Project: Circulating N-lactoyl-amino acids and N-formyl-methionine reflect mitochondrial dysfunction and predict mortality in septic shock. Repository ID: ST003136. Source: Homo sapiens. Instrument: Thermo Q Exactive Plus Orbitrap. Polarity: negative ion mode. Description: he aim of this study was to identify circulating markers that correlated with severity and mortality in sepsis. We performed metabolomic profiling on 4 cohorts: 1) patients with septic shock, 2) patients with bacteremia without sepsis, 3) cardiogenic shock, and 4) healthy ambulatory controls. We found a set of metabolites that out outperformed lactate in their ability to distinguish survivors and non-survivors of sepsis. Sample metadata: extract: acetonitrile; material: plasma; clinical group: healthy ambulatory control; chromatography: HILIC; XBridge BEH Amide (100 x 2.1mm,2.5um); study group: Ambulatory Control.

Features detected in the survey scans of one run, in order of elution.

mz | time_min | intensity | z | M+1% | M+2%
127.051 | 1.61 | 1.2e5 | - | - | -
176.072 | 1.61 | 1.1e5 | - | - | -
124.991 | 1.61 | 9.6e4 | - | - | -
84.951 | 1.61 | 8.8e4 | - | - | -
413.164 | 1.61 | 8.5e4 | - | - | -
220.976 | 1.61 | 8.4e4 | - | - | -
195.103 | 1.61 | 8.2e4 | - | - | -
267.091 | 1.61 | 6.5e4 | - | - | -
135.082 | 1.61 | 6.4e4 | - | - | -
461.327 | 1.61 | 5.7e4 | - | - | -
219.078 | 1.61 | 5.4e4 | - | - | -
423.239 | 1.61 | 5.4e4 | - | - | -
265.075 | 1.61 | 5.3e4 | - | - | -
150.056 | 1.61 | 5.1e4 | - | - | -
123.045 | 1.61 | 3.7e4 | - | - | -
202.051 | 1.63 | 6.6e5 | - | - | -
498.290 | 1.63 | 6.1e5 | 1 | 27 | -
98.025 | 1.63 | 5.5e5 | - | - | -
759.566 | 1.63 | 3.8e5 | 1 | 47 | -
861.549 | 1.63 | 3.8e5 | 1 | 58 | 27
151.051 | 1.63 | 2.6e5 | - | - | -
733.550 | 1.63 | 2.0e5 | 1 | 44 | -
173.118 | 1.63 | 2.0e5 | - | - | -
224.971 | 1.63 | 1.7e5 | - | - | -
208.976 | 1.63 | 1.6e5 | - | - | -
787.597 | 1.63 | 1.3e5 | - | - | -
199.134 | 1.63 | 1.3e5 | - | - | -
138.056 | 1.63 | 1.2e5 | - | - | -
205.051 | 1.63 | 9.9e4 | - | - | -
439.374 | 1.63 | 9.4e4 | - | - | -
189.056 | 1.63 | 9.2e4 | - | - | -
149.024 | 1.63 | 8.5e4 | - | - | -
195.066 | 1.63 | 5.0e4 | - | - | -
389.270 | 1.63 | 4.9e4 | - | - | -
204.981 | 1.63 | 4.8e4 | - | - | -
153.056 | 1.63 | 4.0e4 | - | - | -
279.099 | 1.63 | 3.9e4 | - | - | -
761.581 | 1.65 | 5.2e5 | 1 | 45 | -
211.059 | 1.65 | 3.5e5 | - | - | -
85.030 | 1.65 | 3.0e5 | - | - | -
538.352 | 1.65 | 2.0e5 | 1 | 28 | -
263.129 | 1.65 | 1.9e5 | - | - | -
222.114 | 1.65 | 1.3e5 | - | - | -
464.314 | 1.65 | 1.2e5 | - | - | -
483.297 | 1.65 | 1.0e5 | - | - | -
125.036 | 1.65 | 1.0e5 | - | - | -
249.007 | 1.65 | 9.8e4 | - | - | -
886.617 | 1.65 | 9.5e4 | - | - | -
747.566 | 1.65 | 8.1e4 | - | - | -
608.393 | 1.65 | 7.8e4 | - | - | -
744.566 | 1.65 | 7.0e4 | - | - | -
207.066 | 1.65 | 7.0e4 | - | - | -
258.008 | 1.65 | 6.6e4 | - | - | -
85.066 | 1.65 | 6.4e4 | - | - | -
789.611 | 1.65 | 4.3e4 | - | - | -
118.005 | 1.65 | 4.2e4 | - | - | -
626.346 | 1.67 | 5.9e5 | 1 | 32 | -
652.420 | 1.67 | 3.3e5 | 1 | 45 | -
628.362 | 1.67 | 2.1e5 | - | - | -
584.357 | 1.67 | 2.0e5 | - | - | -
247.082 | 1.67 | 1.5e5 | - | - | -
161.024 | 1.67 | 1.2e5 | - | - | -
197.082 | 1.67 | 1.1e5 | - | - | -
609.331 | 1.67 | 1.0e5 | - | - | -
317.070 | 1.67 | 7.4e4 | - | - | -
134.061 | 1.67 | 5.4e4 | - | - | -
182.997 | 1.67 | 4.3e4 | - | - | -
181.062 | 1.67 | 4.1e4 | - | - | -
870.678 | 1.67 | 2.8e4 | - | - | -
134.895 | 1.69 | 5.5e5 | - | - | -
153.019 | 1.69 | 4.7e5 | - | - | -
585.331 | 1.69 | 3.3e5 | 1 | 35 | -
481.281 | 1.69 | 3.1e5 | 1 | 29 | -
650.404 | 1.69 | 3.0e5 | 1 | 26 | -
506.324 | 1.69 | 2.4e5 | 1 | 29 | -
508.340 | 1.69 | 1.9e5 | 1 | 36 | -
136.891 | 1.69 | 1.8e5 | - | - | -
585.354 | 1.69 | 1.7e5 | - | - | -
129.072 | 1.69 | 1.4e5 | - | - | -
587.347 | 1.69 | 1.1e5 | - | - | -
487.328 | 1.69 | 1.1e5 | - | - | -
110.976 | 1.69 | 9.8e4 | - | - | -
178.051 | 1.69 | 8.0e4 | - | - | -
128.072 | 1.69 | 7.8e4 | - | - | -
462.299 | 1.69 | 6.3e4 | - | - | -
166.999 | 1.69 | 5.9e4 | - | - | -
109.029 | 1.69 | 5.3e4 | - | - | -
132.900 | 1.69 | 4.8e4 | - | - | -
156.103 | 1.69 | 4.5e4 | - | - | -
233.155 | 1.69 | 4.2e4 | - | - | -
168.030 | 1.69 | 4.1e4 | - | - | -
397.223 | 1.69 | 4.0e4 | - | - | -
172.040 | 1.69 | 3.6e4 | - | - | -
158.871 | 1.69 | 3.5e4 | - | - | -
137.892 | 1.69 | 3.4e4 | - | - | -
871.689 | 1.69 | 3.4e4 | - | - | -
128.045 | 1.69 | 3.3e4 | - | - | -
254.623 | 1.71 | 6.8e5 | 2 | 33 | -
87.009 | 1.71 | 4.8e5 | - | - | -
600.331 | 1.71 | 3.6e5 | 1 | 35 | -
526.294 | 1.71 | 3.2e5 | 1 | 30 | -
504.309 | 1.71 | 3.1e5 | 1 | 30 | -
566.346 | 1.71 | 2.2e5 | - | - | -
583.339 | 1.71 | 1.5e5 | - | - | -
528.309 | 1.71 | 1.1e5 | - | - | -
566.384 | 1.71 | 9.1e4 | - | - | -
78.959 | 1.71 | 8.3e4 | - | - | -
225.008 | 1.71 | 7.9e4 | - | - | -
551.347 | 1.71 | 7.8e4 | - | - | -
102.038 | 1.71 | 7.0e4 | - | - | -
171.020 | 1.71 | 4.6e4 | - | - | -
77.015 | 1.71 | 2.9e4 | - | - | -
624.388 | 1.73 | 6.9e5 | 1 | 30 | -
556.326 | 1.73 | 6.5e5 | - | - | -
255.631 | 1.73 | 4.7e5 | 2 | 30 | -
576.331 | 1.73 | 4.1e5 | 1 | 37 | -
648.389 | 1.73 | 3.4e5 | 1 | 33 | -
502.296 | 1.73 | 3.2e5 | 1 | 29 | -
580.325 | 1.73 | 2.5e5 | - | - | -
581.322 | 1.73 | 2.4e5 | 1 | 24 | -
564.331 | 1.73 | 2.4e5 | - | - | -
409.236 | 1.73 | 1.3e5 | - | - | -
530.302 | 1.73 | 1.2e5 | - | - | -
300.200 | 1.73 | 8.6e4 | - | - | -
110.958 | 1.73 | 7.3e4 | - | - | -
391.021 | 1.73 | 6.6e4 | - | - | -
435.251 | 1.73 | 6.3e4 | - | - | -
138.589 | 1.73 | 6.1e4 | - | - | -
169.018 | 1.73 | 5.1e4 | - | - | -
466.294 | 1.73 | 4.7e4 | - | - | -
869.675 | 1.73 | 4.3e4 | - | - | -
481.886 | 1.73 | 3.5e4 | - | - | -
557.321 | 1.75 | 5.7e5 | 1 | 29 | -
131.061 | 1.75 | 4.4e5 | - | - | -
146.966 | 1.75 | 3.4e5 | - | - | -
498.263 | 1.75 | 2.7e5 | 1 | 31 | -
113.036 | 1.75 | 2.6e5 | - | - | -
535.315 | 1.75 | 1.3e5 | - | - | -
540.365 | 1.75 | 1.2e5 | - | - | -
523.315 | 1.75 | 5.5e4 | - | - | -
163.025 | 1.75 | 3.6e4 | - | - | -
185.155 | 1.77 | 3.7e4 | - | - | -
416.022 | 1.77 | 2.9e4 | - | - | -
129.051 | 1.79 | 4.4e5 | - | - | -
129.052 | 1.79 | 3.7e5 | - | - | -
129.008 | 1.79 | 3.1e5 | - | - | -
122.025 | 1.79 | 8.3e4 | - | - | -
214.033 | 1.79 | 8.0e4 | - | - | -
509.301 | 1.79 | 6.3e4 | - | - | -
526.315 | 1.81 | 4.7e5 | 1 | 26 | -
166.015 | 1.81 | 1.7e5 | - | - | -
474.263 | 1.81 | 1.5e5 | 1 | 26 | -
281.101 | 1.81 | 1.1e5 | - | - | -
191.056 | 1.81 | 1.0e5 | - | - | -
263.023 | 1.81 | 7.7e4 | - | - | -
180.055 | 1.81 | 6.5e4 | - | - | -
161.914 | 1.81 | 4.5e4 | - | - | -
261.098 | 1.81 | 3.5e4 | - | - | -
394.056 | 1.83 | 2.1e5 | 1 | 12 | -
498.290 | 1.83 | 1.7e5 | 1 | 40 | -
885.550 | 1.83 | 1.5e5 | 1 | 73 | -
216.078 | 1.83 | 1.0e5 | - | - | -
733.550 | 1.83 | 9.4e4 | - | - | -
200.093 | 1.83 | 8.3e4 | - | - | -
133.992 | 1.83 | 4.7e4 | - | - | -
843.659 | 1.83 | 3.4e4 | - | - | -
223.098 | 1.83 | 3.1e4 | - | - | -
117.030 | 1.85 | 3.9e5 | - | - | -
209.082 | 1.85 | 1.0e5 | - | - | -
450.263 | 1.85 | 8.9e4 | - | - | -
243.992 | 1.85 | 7.0e4 | - | - | -
169.048 | 1.85 | 5.5e4 | - | - | -
123.056 | 1.85 | 4.3e4 | - | - | -
154.051 | 1.85 | 3.9e4 | - | - | -
246.098 | 1.85 | 3.6e4 | - | - | -
747.566 | 1.85 | 3.4e4 | - | - | -
162.041 | 1.85 | 3.3e4 | - | - | -
101.981 | 1.85 | 3.2e4 | - | - | -
164.035 | 1.87 | 2.3e5 | - | - | -
213.044 | 1.87 | 1.8e5 | - | - | -
171.103 | 1.87 | 1.4e5 | - | - | -
331.061 | 1.87 | 1.1e5 | - | - | -
268.998 | 1.87 | 8.6e4 | - | - | -
172.088 | 1.87 | 8.5e4 | - | - | -
115.080 | 1.87 | 6.2e4 | - | - | -
446.087 | 1.87 | 4.5e4 | - | - | -
140.035 | 1.87 | 3.6e4 | - | - | -
215.015 | 1.87 | 3.1e4 | - | - | -
211.084 | 1.89 | 3.6e5 | 1 | 9 | -
130.066 | 1.89 | 1.6e5 | - | - | -
115.035 | 1.89 | 1.2e5 | - | - | -
367.037 | 1.89 | 8.8e4 | - | - | -
197.118 | 1.89 | 6.2e4 | - | - | -
202.996 | 1.89 | 4.6e4 | - | - | -
115.034 | 1.89 | 4.2e4 | - | - | -
483.297 | 1.89 | 3.5e4 | - | - | -
369.034 | 1.89 | 3.5e4 | - | - | -
166.984 | 1.89 | 3.1e4 | - | - | -
267.085 | 1.89 | 3.1e4 | - | - | -
156.998 | 1.89 | 3.0e4 | - | - | -
